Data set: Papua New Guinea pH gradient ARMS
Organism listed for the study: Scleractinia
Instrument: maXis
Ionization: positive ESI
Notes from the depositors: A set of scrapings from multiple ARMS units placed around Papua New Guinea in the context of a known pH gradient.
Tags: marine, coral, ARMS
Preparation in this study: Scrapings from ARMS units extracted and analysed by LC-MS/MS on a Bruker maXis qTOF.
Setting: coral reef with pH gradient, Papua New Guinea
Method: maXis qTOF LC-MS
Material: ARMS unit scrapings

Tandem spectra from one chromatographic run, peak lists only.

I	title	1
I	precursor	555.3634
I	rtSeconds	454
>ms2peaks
123.046   5 | 137.093   5 | 149.093   5 | 150.104   5 | 158.974   5 | 163.144   5 | 203.150   7 | 210.115   5 | 219.136   5 | 231.134   7
232.142   5 | 273.179   13 | 274.181   5 | 278.181   4 | 295.111   5 | 295.302   5 | 307.172   7 | 324.195   12 | 329.181   10 | 344.221   7
347.073   5 | 455.353   5 | 476.267   5 | 485.220   4 | 487.194   5 | 495.344   34 | 496.339   9 | 555.365   100

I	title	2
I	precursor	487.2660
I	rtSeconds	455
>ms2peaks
125.059   25 | 137.133   14 | 145.101   23 | 147.076   17 | 147.119   18 | 189.125   19 | 191.180   72 | 191.207   15 | 201.031   16 | 216.153   14
252.197   14 | 267.205   21 | 268.212   18 | 285.218   100 | 286.220   18 | 303.230   21 | 304.228   19 | 325.216   44 | 326.214   17 | 375.222   15
385.237   32 | 399.221   15 | 427.239   35 | 484.382   20 | 484.388   25 | 485.238   17 | 485.287   20 | 487.260   39

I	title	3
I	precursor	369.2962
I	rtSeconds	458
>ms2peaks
105.069   9 | 107.088   11 | 109.066   10 | 115.080   13 | 131.092   14 | 137.130   8 | 149.130   9 | 155.035   7 | 157.098   8 | 161.031   8
167.031   10 | 183.070   10 | 201.129   7 | 203.175   11 | 230.121   7 | 233.046   7 | 237.120   9 | 251.130   9 | 279.078   7 | 281.180   13
281.267   7 | 285.935   6 | 299.104   7 | 308.298   11 | 336.233   7 | 345.200   11 | 352.377   10 | 369.298   100

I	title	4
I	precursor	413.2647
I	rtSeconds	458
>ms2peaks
91.057   13 | 105.069   9 | 119.085   11 | 131.083   11 | 139.036   100 | 139.067   12 | 140.042   11 | 147.006   12 | 149.021   9 | 155.087   10
169.097   10 | 199.141   12 | 201.166   11 | 219.209   11 | 245.192   9 | 245.226   10 | 270.147   12 | 295.192   11 | 301.124   9 | 303.175   9
309.172   9 | 328.170   11 | 339.232   9 | 376.298   10 | 383.120   11 | 394.365   12 | 395.272   12 | 413.263   21

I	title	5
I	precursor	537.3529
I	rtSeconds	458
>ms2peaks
128.955   3 | 155.010   3 | 158.962   3 | 161.093   3 | 176.117   3 | 181.088   3 | 200.946   3 | 235.147   3 | 262.923   6 | 265.192   3
272.238   3 | 312.203   3 | 317.159   3 | 318.248   3 | 323.195   3 | 337.830   4 | 369.294   3 | 413.252   4 | 468.153   3 | 468.327   3
477.338   17 | 478.327   4 | 479.307   3 | 481.365   3 | 490.160   3 | 493.328   3 | 497.328   3 | 537.356   100

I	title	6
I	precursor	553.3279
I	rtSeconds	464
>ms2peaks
299.196   100 | 300.198   32 | 301.211   4 | 553.331   14

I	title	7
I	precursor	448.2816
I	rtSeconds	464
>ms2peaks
90.977   18 | 104.019   20 | 107.088   19 | 119.012   17 | 134.095   17 | 137.133   18 | 149.094   17 | 153.074   17 | 156.076   52 | 157.073   15
165.028   16 | 175.155   16 | 202.084   48 | 207.206   34 | 223.051   17 | 257.235   18 | 262.225   17 | 287.200   100 | 288.205   21 | 289.152   17
293.178   32 | 329.202   35 | 341.207   28 | 359.232   19 | 367.251   19 | 429.236   16 | 430.263   30 | 448.285   91

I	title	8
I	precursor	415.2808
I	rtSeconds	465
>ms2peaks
123.042   7 | 137.063   6 | 139.037   77 | 147.120   6 | 150.128   6 | 153.052   7 | 161.024   6 | 191.034   6 | 201.130   6 | 226.950   8
249.175   6 | 252.105   7 | 261.137   7 | 285.111   7 | 293.180   6 | 295.202   8 | 296.203   6 | 297.224   6 | 309.228   6 | 331.216   12
332.209   8 | 333.200   7 | 341.248   8 | 352.774   6 | 413.272   16 | 413.299   9 | 413.314   15 | 415.282   100

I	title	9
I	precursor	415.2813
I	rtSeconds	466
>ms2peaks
139.036   100 | 149.096   18 | 149.135   20 | 155.092   17 | 176.152   16 | 186.039   21 | 189.100   17 | 191.075   18 | 191.152   17 | 195.107   17
209.202   21 | 219.204   16 | 234.919   20 | 281.243   19 | 298.220   18 | 299.190   21 | 314.211   16 | 331.216   17 | 332.220   17 | 341.252   16
345.200   18 | 347.141   17 | 349.214   36 | 353.286   17 | 367.217   19 | 413.285   23 | 413.324   73 | 415.284   93

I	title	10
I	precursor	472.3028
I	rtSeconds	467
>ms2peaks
107.085   6 | 111.043   7 | 124.122   7 | 134.997   6 | 171.081   5 | 173.010   5 | 180.102   5 | 187.143   7 | 191.177   5 | 197.975   5
200.954   6 | 221.138   6 | 309.130   6 | 315.228   11 | 327.205   5 | 337.282   5 | 343.230   10 | 368.197   5 | 375.259   8 | 379.170   6
407.251   6 | 412.284   70 | 412.352   6 | 413.281   30 | 423.245   5 | 469.288   7 | 470.306   6 | 472.304   100

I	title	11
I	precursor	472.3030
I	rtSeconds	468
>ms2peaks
107.088   10 | 135.004   12 | 137.091   13 | 145.094   11 | 149.144   12 | 163.147   13 | 175.147   12 | 176.154   13 | 187.148   11 | 198.216   11
206.050   14 | 219.068   12 | 222.965   12 | 247.040   12 | 253.177   11 | 299.079   16 | 357.254   14 | 375.251   15 | 386.172   12 | 386.254   11
412.281   100 | 413.284   25 | 414.293   22 | 437.354   11 | 455.341   11 | 457.291   13 | 470.304   16 | 472.301   97

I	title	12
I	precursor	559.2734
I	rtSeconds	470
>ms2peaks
133.101   5 | 149.098   5 | 150.121   6 | 158.957   6 | 189.165   5 | 194.152   5 | 198.956   6 | 216.920   6 | 227.174   6 | 233.149   6
242.150   6 | 285.225   6 | 287.193   7 | 339.225   8 | 342.016   5 | 427.290   6 | 444.991   6 | 455.145   7 | 462.341   6 | 463.325   5
479.349   100 | 479.441   6 | 480.355   47 | 481.350   11 | 489.239   5 | 497.341   5 | 541.398   5 | 557.393   5
